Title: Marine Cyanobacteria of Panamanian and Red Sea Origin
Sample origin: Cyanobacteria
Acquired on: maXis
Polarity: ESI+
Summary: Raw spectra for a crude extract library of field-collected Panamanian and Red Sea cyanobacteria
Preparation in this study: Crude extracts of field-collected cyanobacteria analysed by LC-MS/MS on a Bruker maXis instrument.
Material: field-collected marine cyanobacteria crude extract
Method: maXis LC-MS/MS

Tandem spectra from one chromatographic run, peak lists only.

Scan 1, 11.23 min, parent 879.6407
879.632; 100%
877.550; 10%
876.659; 6%
876.525; 5%
656.786; 4%
560.393; 5%
487.379; 4%
477.316; 5%
339.199; 4%
293.207; 4%
237.114; 4%
227.139; 4%
197.056; 4%
179.103; 4%

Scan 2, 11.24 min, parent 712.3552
710.520; 6%
594.259; 6%
593.267; 10%
592.264; 34%
591.261; 100%
560.237; 12%
559.236; 23%
533.260; 4%
532.239; 10%
531.237; 29%
515.246; 5%
486.205; 8%
485.234; 4%
477.320; 5%

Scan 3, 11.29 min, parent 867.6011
865.621; 13%
863.555; 3%
479.404; 3%
479.328; 7%
478.389; 4%
478.321; 30%
477.318; 100%
475.358; 16%
474.357; 23%
413.264; 5%
366.203; 3%
365.189; 7%
305.180; 3%
171.063; 5%

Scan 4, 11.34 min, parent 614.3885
614.381; 100%
569.246; 18%
558.827; 10%
457.114; 20%
344.993; 18%
326.977; 10%
319.010; 16%
301.000; 21%
291.089; 13%
265.048; 10%
263.053; 24%
203.998; 16%
149.023; 18%
105.034; 11%

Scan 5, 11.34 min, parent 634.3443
634.339; 100%
606.347; 13%
591.349; 7%
590.352; 10%
588.333; 11%
577.459; 6%
562.349; 5%
546.364; 8%
505.236; 6%
504.246; 14%
503.244; 36%
501.232; 6%
475.259; 9%
459.258; 6%

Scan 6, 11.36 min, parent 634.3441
634.340; 100%
607.340; 12%
606.344; 11%
591.351; 6%
590.352; 13%
589.334; 7%
588.333; 15%
562.351; 8%
546.357; 6%
505.230; 10%
504.246; 16%
503.244; 48%
476.265; 5%
475.260; 10%

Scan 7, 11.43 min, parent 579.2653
579.262; 100%
564.539; 29%
551.270; 8%
546.524; 10%
536.279; 12%
535.272; 23%
507.275; 5%
504.249; 17%
503.244; 49%
492.249; 5%
491.249; 6%
421.239; 8%
420.235; 8%
281.262; 5%

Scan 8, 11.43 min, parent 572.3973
572.391; 100%
569.221; 5%
461.273; 6%
460.265; 7%
401.247; 6%
400.243; 12%
302.677; 4%
301.217; 5%
266.137; 10%
248.128; 22%
220.135; 6%
202.120; 6%
185.131; 4%
159.117; 6%

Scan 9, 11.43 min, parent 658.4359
658.430; 100%
656.467; 8%
599.405; 9%
598.405; 7%
487.287; 7%
486.284; 16%
374.159; 8%
310.160; 15%
292.158; 9%
274.144; 16%
265.152; 10%
246.147; 16%
228.139; 14%
150.127; 11%

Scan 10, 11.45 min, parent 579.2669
579.262; 100%
564.531; 3%
552.271; 2%
551.267; 6%
536.274; 7%
535.271; 24%
507.273; 4%
505.245; 3%
504.248; 13%
503.246; 35%
488.223; 2%
447.219; 2%
421.240; 6%
420.233; 7%

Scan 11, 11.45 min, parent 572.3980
572.394; 100%
570.236; 5%
512.372; 5%
461.270; 3%
460.268; 7%
401.249; 7%
400.246; 13%
288.121; 6%
266.136; 7%
248.129; 10%
230.120; 4%
220.132; 4%
202.124; 9%
175.112; 5%

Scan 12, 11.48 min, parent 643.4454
643.437; 100%
641.564; 8%
641.453; 20%
640.545; 8%
640.459; 11%
626.586; 10%
478.319; 11%
477.317; 19%
471.474; 14%
435.457; 21%
417.450; 8%
253.141; 10%
189.117; 9%
141.057; 8%

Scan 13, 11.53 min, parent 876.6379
874.566; 4%
873.655; 6%
873.570; 5%
873.510; 3%
521.246; 4%
491.230; 3%
488.362; 8%
487.358; 37%
486.357; 100%
413.268; 3%
375.225; 2%
374.236; 11%
257.190; 2%
251.202; 3%

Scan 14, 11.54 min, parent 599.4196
599.412; 100%
597.573; 13%
597.464; 8%
597.306; 12%
596.588; 10%
579.464; 8%
564.470; 8%
471.483; 13%
435.457; 10%
343.220; 8%
322.232; 8%
311.295; 11%
218.154; 10%
95.090; 13%

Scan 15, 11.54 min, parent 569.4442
569.439; 100%
567.295; 5%
566.472; 3%
555.415; 3%
548.534; 3%
460.271; 4%
400.244; 3%
291.190; 4%
266.137; 5%
248.128; 4%
219.104; 3%
202.122; 3%
161.128; 4%
155.109; 3%

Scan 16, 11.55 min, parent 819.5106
819.503; 100%
817.565; 13%
817.496; 11%
816.579; 6%
544.301; 6%
543.296; 7%
539.262; 7%
519.278; 7%
518.279; 10%
517.281; 30%
486.363; 7%
414.290; 10%
299.196; 6%
129.072; 6%

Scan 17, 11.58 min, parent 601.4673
601.463; 100%
599.415; 31%
598.366; 8%
398.294; 8%
397.295; 32%
343.213; 35%
313.274; 9%
299.198; 11%
239.235; 9%
185.139; 7%
162.127; 9%
141.053; 13%
133.106; 12%
117.068; 8%

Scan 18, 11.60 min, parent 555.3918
555.387; 100%
553.533; 6%
553.460; 6%
553.288; 17%
552.622; 6%
552.477; 6%
534.523; 6%
517.063; 7%
479.394; 8%
372.268; 8%
372.094; 5%
369.193; 7%
264.269; 6%
217.007; 8%

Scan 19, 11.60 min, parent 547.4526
545.417; 23%
528.447; 22%
384.392; 26%
383.388; 100%
366.381; 22%
365.378; 37%
347.366; 37%
273.188; 31%
167.174; 13%
137.132; 19%
123.117; 13%
111.120; 21%
109.101; 34%
95.085; 14%

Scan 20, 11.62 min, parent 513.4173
513.414; 100%
511.360; 21%
511.302; 3%
415.270; 2%
413.259; 4%
303.318; 3%
256.146; 3%
189.131; 3%
165.088; 4%
153.132; 3%
135.104; 2%
124.083; 2%
97.066; 4%

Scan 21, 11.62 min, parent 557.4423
557.437; 100%
555.387; 40%
538.480; 3%
537.471; 3%
537.401; 5%
305.208; 4%
287.199; 6%
275.213; 6%
237.106; 5%
217.190; 4%
207.136; 3%
179.030; 4%
165.091; 5%
133.109; 5%

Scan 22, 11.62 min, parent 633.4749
633.469; 100%
631.456; 10%
630.570; 8%
616.437; 7%
577.459; 9%
569.440; 10%
561.285; 9%
342.313; 6%
342.265; 6%
311.296; 7%
257.196; 7%
251.146; 6%
223.144; 8%
100.042; 6%

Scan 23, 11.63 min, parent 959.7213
955.647; 5%
899.672; 6%
795.501; 4%
631.486; 5%
572.436; 9%
571.447; 6%
570.438; 29%
569.438; 100%
568.439; 5%
567.476; 4%
562.548; 6%
487.251; 6%
404.218; 5%
299.207; 6%

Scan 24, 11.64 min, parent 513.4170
513.412; 100%
511.359; 29%
511.274; 4%
413.377; 2%
413.268; 5%
313.185; 2%
301.137; 3%
165.087; 2%
133.096; 2%
124.117; 2%
124.089; 2%
109.103; 2%

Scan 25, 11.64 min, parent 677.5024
677.497; 100%
675.472; 10%
675.238; 23%
674.514; 7%
674.460; 5%
674.252; 23%
662.256; 5%
641.519; 5%
618.415; 6%
617.405; 7%
279.092; 8%
235.095; 6%
233.080; 5%
145.066; 6%

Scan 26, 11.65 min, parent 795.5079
795.502; 100%
793.526; 8%
520.295; 8%
519.292; 19%
518.283; 7%
517.274; 22%
413.268; 6%
333.239; 5%
291.209; 7%
233.177; 7%
183.067; 5%
175.132; 5%
175.080; 5%
108.081; 5%

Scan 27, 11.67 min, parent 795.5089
795.503; 100%
793.546; 8%
792.590; 5%
792.549; 4%
791.565; 6%
520.294; 5%
519.290; 14%
518.281; 8%
517.279; 35%
262.199; 7%
222.099; 4%
205.153; 5%
121.101; 5%
95.088; 4%

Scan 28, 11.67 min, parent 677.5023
677.495; 100%
675.457; 12%
674.614; 3%
674.463; 8%
642.582; 4%
628.229; 3%
617.405; 4%
561.338; 4%
396.185; 7%
279.224; 3%
240.090; 3%
235.093; 3%
207.103; 5%
112.839; 3%

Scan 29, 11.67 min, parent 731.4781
731.468; 100%
573.526; 19%
572.525; 45%
555.515; 6%
554.516; 8%
476.234; 6%
475.231; 13%
419.278; 6%
336.189; 6%
335.186; 22%
301.302; 7%
300.288; 9%
282.279; 8%
264.267; 10%

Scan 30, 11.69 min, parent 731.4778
731.471; 100%
729.584; 5%
729.536; 4%
573.525; 9%
572.524; 18%
554.514; 11%
476.235; 6%
475.233; 26%
419.276; 7%
336.186; 7%
335.183; 30%
283.280; 4%
282.282; 12%
264.273; 5%

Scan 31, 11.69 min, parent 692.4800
692.472; 100%
690.526; 11%
689.504; 19%
688.436; 12%
435.239; 14%
421.353; 11%
397.293; 16%
278.180; 14%
277.179; 33%
263.171; 15%
231.173; 14%
203.182; 10%
141.050; 11%
137.060; 20%

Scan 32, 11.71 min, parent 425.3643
425.361; 100%
423.317; 3%
423.216; 3%
405.382; 2%
380.394; 2%
377.786; 4%
368.235; 5%
353.211; 4%
175.110; 3%
149.026; 3%

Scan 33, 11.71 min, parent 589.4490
589.442; 100%
587.512; 5%
587.425; 15%
574.505; 6%
535.316; 2%
479.253; 3%
463.291; 2%
333.206; 6%
332.287; 4%
287.220; 3%
254.142; 3%
235.126; 3%
215.084; 2%
177.088; 3%

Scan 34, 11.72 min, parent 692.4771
692.471; 100%
690.499; 8%
689.509; 9%
689.460; 4%
688.891; 5%
573.432; 4%
460.673; 5%
436.246; 6%
435.241; 5%
397.290; 12%
206.148; 5%
183.783; 5%
171.096; 5%
149.085; 5%

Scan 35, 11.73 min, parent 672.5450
672.542; 100%
670.493; 26%
669.682; 26%
669.424; 34%
655.515; 32%
653.517; 28%
562.335; 34%
529.378; 28%
279.086; 36%
233.085; 29%
177.139; 26%
137.060; 32%
133.087; 48%
82.972; 23%

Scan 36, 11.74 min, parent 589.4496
589.444; 100%
587.498; 3%
587.430; 11%
574.509; 3%
561.291; 4%
503.245; 5%
481.284; 3%
480.260; 3%
479.259; 6%
377.191; 3%
307.149; 3%
290.245; 3%
193.052; 3%
177.090; 3%

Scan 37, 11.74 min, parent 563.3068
563.303; 100%
561.409; 4%
537.287; 6%
536.302; 7%
535.365; 4%
535.311; 10%
535.272; 9%
534.262; 8%
461.232; 6%
447.215; 8%
436.263; 5%
435.253; 10%
434.244; 5%
433.205; 6%

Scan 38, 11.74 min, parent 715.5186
715.511; 100%
713.512; 18%
713.459; 11%
712.620; 10%
705.892; 9%
697.561; 9%
592.278; 10%
573.392; 9%
570.283; 9%
489.246; 15%
350.199; 27%
349.197; 29%
277.174; 12%
139.110; 12%

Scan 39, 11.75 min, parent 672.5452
670.555; 93%
670.536; 72%
669.452; 88%
640.529; 60%
610.479; 93%
562.328; 65%
530.381; 69%
403.238; 100%
367.334; 59%
291.232; 85%
240.106; 64%
211.146; 61%
178.130; 58%
177.116; 91%

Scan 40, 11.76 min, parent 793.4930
793.487; 100%
791.643; 3%
791.548; 3%
628.779; 3%
519.298; 7%
517.282; 6%
491.250; 5%
490.250; 8%
489.245; 18%
467.279; 5%
350.200; 9%
349.201; 15%
149.095; 3%
141.052; 3%

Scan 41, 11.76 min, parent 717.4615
717.453; 100%
715.511; 30%
714.564; 5%
700.550; 5%
592.260; 8%
573.388; 5%
535.487; 5%
491.258; 5%
490.247; 6%
489.243; 13%
349.196; 18%
262.253; 5%
208.129; 5%
146.114; 6%

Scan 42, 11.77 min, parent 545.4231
545.416; 100%
543.446; 6%
543.399; 12%
526.478; 10%
419.279; 8%
347.192; 7%
298.306; 7%
293.132; 12%
289.157; 7%
284.293; 7%
282.276; 6%
151.115; 7%
134.883; 7%
122.098; 8%

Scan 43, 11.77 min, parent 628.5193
628.518; 100%
626.461; 20%
626.391; 33%
612.485; 22%
611.487; 32%
486.350; 41%
485.347; 57%
359.197; 36%
295.223; 28%
291.227; 28%
262.230; 20%
165.001; 20%
141.069; 22%
133.085; 22%

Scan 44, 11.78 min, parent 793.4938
793.487; 100%
791.568; 5%
791.527; 4%
710.458; 4%
496.297; 4%
491.258; 6%
490.245; 4%
489.246; 19%
485.288; 4%
467.277; 4%
350.202; 5%
349.199; 17%
307.227; 5%
146.118; 4%

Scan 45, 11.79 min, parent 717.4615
717.455; 100%
715.518; 24%
714.530; 9%
697.560; 7%
594.274; 6%
593.262; 5%
592.269; 8%
490.247; 5%
489.246; 18%
391.245; 12%
350.201; 7%
349.200; 28%
280.263; 5%
262.257; 5%

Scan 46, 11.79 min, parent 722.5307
722.523; 100%
720.476; 15%
720.285; 8%
719.475; 24%
718.470; 19%
708.545; 6%
703.546; 6%
685.420; 7%
496.288; 6%
374.689; 7%
357.186; 6%
336.389; 7%
200.104; 6%
140.105; 6%

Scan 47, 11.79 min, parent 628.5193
628.514; 100%
626.547; 23%
625.433; 32%
612.492; 29%
611.483; 53%
486.342; 33%
485.350; 62%
422.354; 29%
359.208; 24%
161.088; 23%
142.169; 25%
133.087; 32%
121.061; 41%
111.041; 24%

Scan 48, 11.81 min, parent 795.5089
795.504; 100%
793.485; 63%
791.601; 6%
545.310; 10%
492.266; 14%
491.261; 22%
490.253; 7%
489.249; 7%
467.287; 7%
349.199; 23%
307.227; 8%
181.121; 7%
146.115; 7%
136.118; 7%

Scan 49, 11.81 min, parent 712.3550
712.353; 29%
709.531; 13%
709.165; 14%
592.261; 50%
591.261; 100%
560.237; 21%
559.234; 41%
535.481; 9%
532.238; 20%
531.241; 39%
515.243; 20%
476.238; 9%
349.209; 9%
133.090; 8%

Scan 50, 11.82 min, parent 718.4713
716.571; 71%
715.517; 100%
697.538; 30%
435.235; 22%
391.241; 22%
321.241; 26%
277.183; 31%
262.254; 26%
238.211; 24%
186.085; 33%
146.118; 42%
137.135; 27%
133.092; 25%
105.073; 26%

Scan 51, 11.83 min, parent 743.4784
743.470; 100%
741.480; 6%
740.059; 5%
739.490; 6%
491.253; 8%
490.251; 11%
489.241; 25%
350.197; 9%
349.198; 28%
285.873; 6%
163.035; 9%
148.115; 5%
146.121; 7%
141.057; 7%

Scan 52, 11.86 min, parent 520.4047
520.398; 100%
517.427; 10%
517.355; 9%
397.291; 8%
296.153; 10%
278.133; 13%
271.156; 9%
250.146; 35%
241.066; 9%
232.140; 12%
191.107; 31%
190.121; 10%
149.131; 8%
149.095; 21%

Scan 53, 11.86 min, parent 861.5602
861.549; 33%
858.663; 28%
750.427; 38%
749.423; 44%
731.419; 26%
693.360; 58%
675.348; 30%
637.299; 50%
528.301; 36%
527.301; 70%
472.239; 24%
471.236; 100%
416.175; 22%
415.178; 76%

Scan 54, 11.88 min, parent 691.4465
691.442; 100%
689.478; 6%
688.480; 11%
632.417; 6%
631.413; 8%
551.271; 4%
519.292; 9%
407.174; 5%
325.167; 5%
269.102; 10%
251.092; 42%
233.080; 5%
223.098; 5%
205.086; 14%

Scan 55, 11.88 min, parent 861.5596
861.563; 32%
750.434; 34%
749.427; 78%
731.411; 31%
694.368; 39%
693.362; 67%
637.304; 43%
528.306; 51%
527.301; 97%
472.245; 44%
471.236; 100%
416.182; 24%
415.175; 96%
163.111; 40%

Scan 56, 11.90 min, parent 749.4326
747.510; 65%
747.456; 45%
746.565; 51%
746.491; 68%
746.439; 52%
745.477; 62%
563.220; 47%
527.297; 46%
471.238; 45%
415.176; 86%
290.148; 45%
228.093; 43%
163.112; 100%
163.073; 53%

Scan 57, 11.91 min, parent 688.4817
688.479; 63%
686.457; 27%
631.419; 27%
576.349; 13%
571.392; 14%
519.289; 25%
497.303; 14%
325.161; 17%
269.103; 42%
252.095; 25%
251.091; 100%
233.081; 30%
223.098; 24%
205.086; 24%

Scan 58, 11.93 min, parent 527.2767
527.272; 100%
525.372; 5%
525.283; 10%
525.230; 6%
524.285; 4%
516.854; 4%
509.371; 5%
339.121; 4%
281.034; 6%
191.179; 9%
175.145; 4%
164.151; 4%
147.114; 4%
134.097; 5%

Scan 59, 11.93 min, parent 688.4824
688.474; 57%
686.458; 22%
632.418; 14%
631.416; 28%
628.448; 12%
571.396; 13%
459.272; 12%
307.153; 14%
269.103; 55%
252.096; 28%
251.091; 100%
233.081; 34%
205.087; 29%
187.075; 14%

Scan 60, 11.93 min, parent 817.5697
817.563; 100%
815.540; 11%
814.567; 7%
813.525; 10%
761.518; 7%
540.268; 15%
539.263; 53%
538.251; 34%
496.298; 7%
451.220; 7%
288.235; 7%
225.135; 7%
204.144; 5%
146.115; 10%

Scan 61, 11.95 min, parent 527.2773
527.274; 100%
525.356; 6%
525.296; 9%
507.448; 3%
507.288; 3%
381.254; 3%
255.239; 3%
241.201; 3%
206.880; 3%
177.166; 3%
177.095; 2%
173.141; 3%
161.025; 5%
105.066; 4%

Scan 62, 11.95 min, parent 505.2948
505.290; 72%
502.396; 17%
451.218; 9%
450.229; 45%
449.227; 73%
394.172; 19%
393.164; 47%
361.294; 7%
351.190; 8%
338.104; 22%
337.148; 7%
337.103; 59%
282.040; 16%
281.040; 100%

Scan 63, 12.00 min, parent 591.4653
591.460; 100%
589.525; 11%
589.445; 89%
588.468; 12%
588.401; 15%
576.581; 9%
576.490; 8%
546.391; 8%
402.377; 7%
367.224; 7%
336.219; 10%
335.218; 8%
161.140; 7%
156.077; 13%

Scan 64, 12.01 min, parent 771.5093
771.506; 100%
769.692; 9%
769.535; 23%
714.498; 12%
519.286; 9%
517.278; 15%
495.295; 14%
430.290; 9%
421.254; 8%
352.173; 10%
334.168; 14%
313.271; 10%
164.113; 9%
146.117; 9%

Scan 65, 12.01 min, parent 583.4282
569.453; 13%
411.275; 28%
300.155; 15%
299.151; 44%
282.144; 13%
281.140; 35%
225.076; 100%
207.065; 38%
197.079; 14%
189.055; 14%
179.070; 37%
162.065; 12%
161.061; 16%
151.075; 17%

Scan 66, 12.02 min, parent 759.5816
759.573; 100%
757.576; 6%
757.520; 8%
756.572; 5%
756.530; 8%
648.465; 7%
647.448; 17%
536.322; 6%
535.326; 19%
522.345; 6%
517.306; 11%
423.204; 6%
195.145; 5%
190.182; 6%

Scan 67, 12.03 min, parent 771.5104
771.503; 100%
769.595; 10%
769.531; 22%
768.609; 7%
767.538; 9%
714.485; 12%
605.404; 16%
518.278; 10%
517.273; 16%
497.294; 9%
496.309; 9%
495.284; 8%
421.255; 10%
289.195; 7%

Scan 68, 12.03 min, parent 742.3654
742.360; 100%
699.370; 11%
698.370; 16%
639.349; 19%
638.348; 21%
622.270; 12%
621.272; 11%
589.246; 15%
552.269; 23%
551.262; 49%
547.290; 12%
507.270; 9%
460.246; 9%
105.071; 12%

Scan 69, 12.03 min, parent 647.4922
647.488; 100%
645.596; 8%
645.548; 8%
645.465; 26%
644.537; 7%
632.628; 8%
631.616; 9%
630.630; 16%
626.579; 14%
553.256; 7%
361.215; 8%
282.284; 12%
278.238; 7%
264.264; 18%

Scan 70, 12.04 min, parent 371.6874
371.684; 100%
369.428; 7%
357.682; 10%
355.192; 9%
350.195; 6%
349.143; 5%
304.146; 6%
278.157; 6%
276.135; 11%
266.135; 6%
256.137; 6%
159.128; 7%
105.069; 37%
103.054; 11%

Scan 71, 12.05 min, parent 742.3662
742.357; 100%
698.373; 15%
639.348; 10%
638.353; 20%
623.280; 6%
621.268; 11%
589.242; 13%
579.296; 6%
552.268; 24%
551.264; 39%
531.281; 5%
509.291; 5%
508.282; 8%
376.192; 6%

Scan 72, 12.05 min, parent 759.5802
759.576; 100%
757.609; 6%
757.546; 5%
757.491; 6%
756.615; 8%
648.452; 11%
647.447; 24%
605.390; 5%
535.320; 8%
313.134; 5%
293.131; 6%
279.243; 6%
192.109; 5%
111.080; 5%

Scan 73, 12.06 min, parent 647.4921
647.485; 100%
645.601; 12%
645.500; 21%
644.574; 12%
627.578; 7%
568.438; 9%
490.742; 7%
264.269; 6%
216.108; 7%
213.120; 6%
181.113; 7%
175.151; 7%
142.062; 5%
137.105; 7%

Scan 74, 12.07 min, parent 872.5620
872.553; 100%
814.555; 8%
812.531; 14%
594.279; 17%
593.269; 55%
592.265; 17%
534.266; 11%
533.254; 20%
390.194; 22%
372.181; 21%
345.205; 9%
344.186; 14%
331.185; 9%
326.178; 18%

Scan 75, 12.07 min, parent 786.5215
786.512; 100%
784.568; 7%
783.572; 8%
783.528; 8%
727.522; 15%
726.488; 14%
554.342; 7%
531.297; 8%
347.173; 9%
346.164; 13%
328.160; 14%
318.169; 14%
300.156; 9%
282.145; 16%

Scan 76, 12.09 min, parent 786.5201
786.513; 100%
727.501; 12%
726.494; 19%
674.383; 10%
666.465; 8%
614.365; 13%
364.173; 11%
346.165; 45%
328.155; 16%
318.171; 12%
300.159; 16%
283.154; 9%
282.149; 12%
273.149; 7%

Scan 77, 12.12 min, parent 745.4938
745.486; 100%
743.613; 3%
743.549; 3%
498.309; 7%
497.308; 43%
490.250; 3%
489.244; 20%
314.278; 7%
313.274; 7%
243.081; 3%
185.045; 2%
147.122; 2%
133.105; 2%
97.028; 2%

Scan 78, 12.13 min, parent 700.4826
700.475; 100%
697.494; 7%
641.454; 8%
640.450; 21%
529.334; 9%
528.327; 7%
397.286; 7%
321.148; 8%
320.150; 25%
292.155; 7%
275.146; 9%
274.144; 14%
262.245; 8%
246.153; 12%

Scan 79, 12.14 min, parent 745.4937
745.487; 100%
743.568; 4%
499.316; 4%
498.312; 12%
497.309; 38%
490.248; 6%
489.247; 18%
445.299; 3%
314.273; 3%
313.275; 4%
239.238; 4%
201.164; 3%
185.044; 3%
127.037; 3%

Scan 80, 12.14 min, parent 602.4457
602.442; 100%
600.600; 6%
600.428; 20%
600.379; 6%
599.445; 6%
490.314; 24%
489.288; 6%
488.305; 10%
433.258; 16%
378.183; 10%
299.200; 7%
251.199; 6%
179.071; 8%
173.134; 7%

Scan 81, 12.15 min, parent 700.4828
700.476; 100%
698.469; 5%
697.521; 6%
640.451; 13%
589.351; 6%
528.332; 10%
445.253; 6%
416.202; 7%
320.150; 28%
302.141; 12%
274.143; 12%
257.138; 5%
256.133; 7%
228.141; 6%

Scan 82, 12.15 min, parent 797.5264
797.520; 100%
795.661; 10%
795.580; 11%
795.499; 9%
793.494; 10%
522.321; 10%
521.310; 12%
520.289; 10%
519.289; 23%
517.304; 19%
427.289; 9%
335.256; 12%
263.238; 10%
122.096; 13%

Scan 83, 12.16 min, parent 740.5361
738.974; 20%
738.578; 21%
737.558; 28%
737.514; 26%
736.506; 37%
497.304; 31%
496.337; 24%
489.252; 73%
475.333; 23%
313.273; 100%
257.241; 20%
240.241; 34%
231.178; 44%
225.183; 20%

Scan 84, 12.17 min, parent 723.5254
723.516; 100%
721.490; 14%
720.588; 5%
720.500; 5%
719.492; 4%
641.439; 5%
467.276; 6%
463.321; 5%
419.283; 5%
314.276; 4%
313.279; 11%
287.228; 6%
177.092; 4%
163.033; 7%

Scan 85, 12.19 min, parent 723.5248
723.518; 100%
721.595; 4%
721.479; 5%
720.530; 7%
720.497; 3%
719.582; 4%
719.488; 5%
702.536; 4%
687.447; 4%
467.281; 9%
440.287; 3%
419.275; 5%
153.154; 4%
141.083; 3%

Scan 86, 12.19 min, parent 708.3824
708.377; 100%
705.715; 10%
665.391; 18%
664.384; 36%
605.369; 11%
604.364; 27%
590.255; 13%
578.280; 8%
552.267; 20%
551.268; 70%
507.277; 10%
427.241; 14%
409.229; 9%
376.204; 9%

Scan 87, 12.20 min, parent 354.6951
354.693; 100%
346.198; 4%
345.686; 5%
345.141; 5%
324.677; 4%
274.138; 8%
269.131; 8%
265.116; 9%
258.115; 8%
251.109; 4%
244.124; 5%
243.117; 5%
242.108; 6%
222.110; 4%

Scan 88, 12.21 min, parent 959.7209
959.712; 100%
957.745; 7%
957.605; 18%
956.757; 7%
956.666; 7%
955.765; 14%
955.584; 9%
657.501; 7%
648.471; 9%
519.360; 10%
439.327; 7%
351.112; 8%
212.177; 8%
146.116; 11%

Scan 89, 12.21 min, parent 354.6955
354.690; 100%
345.685; 4%
304.149; 4%
295.127; 4%
267.130; 4%
266.120; 4%
265.129; 5%
251.123; 4%
250.112; 5%
244.118; 3%
236.111; 6%
230.110; 4%

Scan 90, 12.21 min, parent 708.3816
708.375; 100%
665.386; 10%
664.385; 23%
621.268; 8%
605.367; 8%
604.362; 22%
553.267; 6%
552.269; 22%
551.265; 37%
508.287; 13%
507.269; 6%
505.246; 6%
474.231; 6%
109.102; 6%

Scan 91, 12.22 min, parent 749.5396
749.530; 100%
747.570; 11%
747.501; 37%
746.496; 14%
734.580; 12%
625.219; 13%
572.504; 14%
519.371; 10%
445.292; 19%
407.222; 13%
274.255; 10%
257.223; 14%
146.117; 11%
135.117; 12%
